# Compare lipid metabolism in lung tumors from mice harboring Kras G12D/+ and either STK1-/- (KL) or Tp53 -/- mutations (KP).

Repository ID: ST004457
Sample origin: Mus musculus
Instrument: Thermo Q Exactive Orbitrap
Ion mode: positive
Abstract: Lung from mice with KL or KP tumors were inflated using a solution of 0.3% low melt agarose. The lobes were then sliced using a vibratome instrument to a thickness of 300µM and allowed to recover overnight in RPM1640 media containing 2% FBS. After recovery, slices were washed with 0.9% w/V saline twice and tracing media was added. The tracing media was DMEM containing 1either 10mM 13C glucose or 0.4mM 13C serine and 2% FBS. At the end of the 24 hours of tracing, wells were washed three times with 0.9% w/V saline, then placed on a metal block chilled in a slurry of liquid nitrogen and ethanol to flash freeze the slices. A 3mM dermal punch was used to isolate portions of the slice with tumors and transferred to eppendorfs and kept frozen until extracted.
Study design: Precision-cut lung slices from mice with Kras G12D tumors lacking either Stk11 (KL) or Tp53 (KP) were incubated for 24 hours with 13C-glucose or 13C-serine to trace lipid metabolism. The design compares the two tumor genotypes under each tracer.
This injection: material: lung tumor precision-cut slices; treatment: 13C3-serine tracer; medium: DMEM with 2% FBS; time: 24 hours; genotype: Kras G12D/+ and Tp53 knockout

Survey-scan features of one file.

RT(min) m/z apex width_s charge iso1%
7.46 526.431 1.1e6 5 1 27
7.47 480.308 5.3e6 6 1 24
7.47 504.308 1.7e6 6 1 31
7.47 674.483 9.5e5 6 1 51
7.47 679.439 7.3e5 6 1 40
7.47 516.356 6.9e5 5 1 25
7.47 385.353 6.2e5 5 1 19
7.47 472.330 6.2e5 5 1 24
7.48 326.305 4.3e6 5 1 21
7.48 308.295 3.7e6 5 1 24
7.48 409.331 1.0e6 5 1 31
7.49 360.362 4.3e6 11 1 26
7.49 348.287 1.3e6 5 1 19
7.51 275.258 1.7e6 5 1 17
7.52 343.284 1.0e6 5 1 20
7.52 500.373 6.9e5 5 - -
7.52 473.323 1.4e6 5 1 26
7.52 365.266 7.1e5 4 1 19
7.53 433.331 2.7e6 5 1 25
7.53 324.326 1.5e6 5 1 22
7.53 415.320 7.9e5 5 1 23
7.53 451.341 6.1e5 5 1 32
7.54 462.298 6.6e5 5 1 31
7.56 390.277 2.2e6 7 1 25
7.56 482.405 1.3e6 6 1 31
7.56 703.634 6.3e5 5 1 55
7.58 713.616 6.4e5 4 1 52
7.58 544.337 5.1e6 6 1 28
7.58 362.302 1.7e6 6 1 22
7.58 327.253 7.1e5 6 - -
7.58 399.369 6.7e5 6 1 24
7.59 515.387 6.1e6 6 1 25
7.59 414.358 3.7e6 6 1 27
7.59 476.373 7.5e5 6 1 33
7.61 399.326 3.0e6 6 1 28
7.61 435.347 2.7e6 5 1 30
7.61 477.394 1.2e6 5 1 32
7.61 440.373 7.9e5 7 1 24
7.61 381.315 6.5e5 5 1 33
7.62 457.329 3.9e6 7 1 28
7.62 344.262 1.7e6 11 1 20
7.63 379.238 1.5e6 5 1 24
7.63 362.211 7.0e5 5 1 23
7.64 250.086 6.7e5 5 1 17
7.64 255.232 6.0e5 6 1 19
7.65 656.568 9.2e5 5 1 44
7.65 357.347 6.6e5 6 1 22
7.66 619.502 3.3e6 7 1 33
7.66 597.520 3.0e6 6 1 34
7.66 579.509 2.8e6 8 1 32
7.66 510.356 9.4e5 9 - -
7.66 530.324 5.7e5 5 1 40
7.67 502.290 3.5e6 6 1 21
7.67 438.379 1.3e6 5 1 16
7.67 348.290 1.2e6 6 1 26
7.67 360.352 6.7e5 7 - -
7.67 349.259 5.7e5 28 - -
7.68 688.499 4.0e6 6 1 41
7.68 548.371 6.7e5 5 1 31
7.69 693.455 3.8e6 5 1 38
7.69 473.340 2.7e6 5 1 27
7.69 353.245 8.9e5 5 1 24
7.70 704.447 2.4e6 6 1 41
7.70 509.345 7.3e5 5 - -
7.70 672.525 6.2e5 5 1 43
7.71 602.371 2.6e6 5 1 32
7.71 642.364 9.8e5 6 1 30
7.71 355.252 6.3e5 6 1 21
7.72 620.381 1.4e6 6 1 34
7.72 376.318 1.0e6 6 1 25
7.72 365.277 6.3e5 9 1 23
7.72 672.421 6.2e5 10 1 36
7.72 673.589 7.1e5 7 1 47
7.72 439.378 6.1e5 7 1 29
7.73 301.211 2.5e6 7 1 17
7.73 351.251 2.3e6 6 1 19
7.73 405.263 5.9e5 8 - -
7.75 439.314 2.5e6 4 1 24
7.75 329.268 1.7e6 8 1 20
7.75 269.247 1.2e6 5 1 16
7.75 580.397 6.0e5 6 1 34
7.76 572.371 1.3e6 6 1 33
7.76 317.247 9.9e5 5 1 20
7.78 545.361 2.6e6 7 1 26
7.78 378.298 7.5e5 5 1 25
7.78 394.353 6.8e5 5 1 12
7.79 628.499 8.7e5 5 1 36
7.80 356.316 3.6e6 5 1 23
7.80 389.268 1.3e6 5 1 18
7.80 518.300 5.6e5 6 1 26
7.81 504.342 3.2e6 5 1 28
7.81 514.381 1.5e6 6 - -
7.81 532.338 7.0e5 5 1 27
7.82 491.344 3.4e6 11 1 24
7.82 510.356 3.4e6 6 1 25
7.82 470.251 1.3e6 9 1 22
7.85 532.366 2.7e6 5 1 26
7.85 514.355 2.3e6 5 1 27
7.85 530.324 1.9e6 5 1 28
7.85 554.347 1.4e6 4 1 22
7.85 360.352 8.1e5 5 1 25
7.85 278.248 7.2e5 6 1 17
7.86 327.232 7.8e5 5 1 23
7.86 396.347 8.7e5 7 1 31
7.87 280.263 1.3e6 5 1 23
7.88 417.332 5.3e6 6 1 22
7.88 476.381 5.6e5 7 1 21
7.89 584.473 1.1e6 6 1 32
7.89 518.405 6.3e5 6 1 26
7.90 548.371 2.1e6 5 1 31
7.91 468.308 1.1e6 6 1 26
7.91 333.300 6.1e5 6 1 21
7.93 495.321 1.3e6 7 - -
7.93 462.295 1.2e6 7 1 24
7.93 415.316 7.8e5 5 1 21
7.93 476.253 6.4e5 7 1 23
7.94 466.389 1.9e6 6 1 27
7.94 355.284 8.1e5 6 1 22
7.95 379.284 8.6e5 6 1 24
7.95 305.247 7.9e5 7 1 18
7.97 540.447 1.2e6 5 1 28
7.97 371.101 7.6e5 5 - -
7.97 554.176 7.5e5 5 1 34
7.97 482.262 6.6e5 9 1 24
7.98 356.352 1.4e6 6 1 22
7.98 413.385 1.2e6 4 - -
7.99 368.316 3.0e6 11 - -
7.99 378.334 2.2e6 6 1 21
8.00 369.351 2.9e6 34 1 29
8.00 377.322 9.3e5 3 - -
8.00 327.227 7.2e5 3 - -
8.00 715.584 7.1e5 4 1 43
8.00 506.361 6.3e5 7 1 27
8.00 674.463 5.6e5 5 1 39
8.01 620.410 9.1e5 5 1 34
8.05 508.377 8.9e5 7 1 30
8.07 546.353 1.8e6 6 1 28
8.10 994.593 3.0e6 4 1 58
8.10 1026.611 8.9e5 4 1 65
8.11 1290.630 5.3e6 4 1 73
8.11 669.331 1.5e6 5 1 40
8.11 1016.575 1.4e6 4 1 62
8.11 656.808 1.4e6 5 2 79
8.11 686.358 1.4e6 5 1 37
8.11 1291.131 1.0e6 4 1 37
8.12 697.361 5.4e6 5 1 35
8.12 972.481 2.4e6 4 2 119
8.12 1295.585 1.4e6 5 1 79
8.12 1273.603 1.1e6 4 1 78
8.12 581.243 1.0e6 5 1 34
8.12 730.567 7.9e5 5 1 36
8.12 561.499 6.8e5 8 1 37
8.12 668.347 6.1e5 5 1 44
8.13 675.260 1.6e6 6 1 37
8.13 974.958 1.1e6 4 2 95
8.13 684.396 1.0e6 13 - -
8.14 696.353 3.6e6 6 - -
8.14 705.342 5.5e5 6 1 48
8.16 595.504 1.3e6 7 1 37
8.17 678.470 6.1e5 9 - -
8.18 504.306 1.1e6 5 1 25
8.19 622.408 1.7e6 6 1 32
8.20 892.563 7.4e5 4 1 61
8.21 686.542 7.6e5 5 1 41
8.21 597.484 7.2e5 6 - -
8.21 1012.618 6.1e5 5 1 58
8.21 990.636 6.8e5 5 1 58
8.24 690.640 9.5e5 6 1 47
8.28 642.515 8.9e5 5 1 36
8.30 562.327 8.1e5 6 1 28
8.31 707.666 2.6e6 5 1 45
8.31 1047.735 5.7e5 4 1 49
8.35 733.607 2.2e6 5 1 46
8.36 715.583 5.7e6 4 1 45
8.36 737.565 1.4e6 5 1 44
8.38 598.489 1.1e6 5 1 35
8.40 963.642 3.9e6 4 1 53
8.40 633.482 1.4e6 5 1 35
8.40 526.288 8.2e5 9 1 26
8.41 504.306 4.2e6 7 1 28
8.41 611.500 2.7e6 5 1 38
8.41 985.624 1.4e6 5 1 53
8.42 680.450 7.5e5 6 1 41
8.42 504.405 5.6e5 6 1 38
8.42 523.325 2.3e6 7 1 28
8.44 669.332 8.7e5 5 1 33
8.49 554.463 9.4e5 6 1 29
8.49 550.387 1.0e6 6 1 33
8.52 716.532 9.6e5 6 1 41
8.52 721.487 7.1e5 6 1 38
8.56 543.419 2.6e6 6 1 31
8.59 510.437 6.8e5 6 1 26
8.62 678.471 1.3e6 16 1 41
8.73 849.695 6.5e5 6 1 58
8.74 673.590 4.2e6 6 1 50
8.74 905.757 2.5e6 6 1 62
8.74 852.705 9.1e5 6 1 53
8.74 607.497 6.3e5 5 1 37
8.74 689.563 5.4e5 6 1 55
8.76 527.478 1.1e6 5 1 31
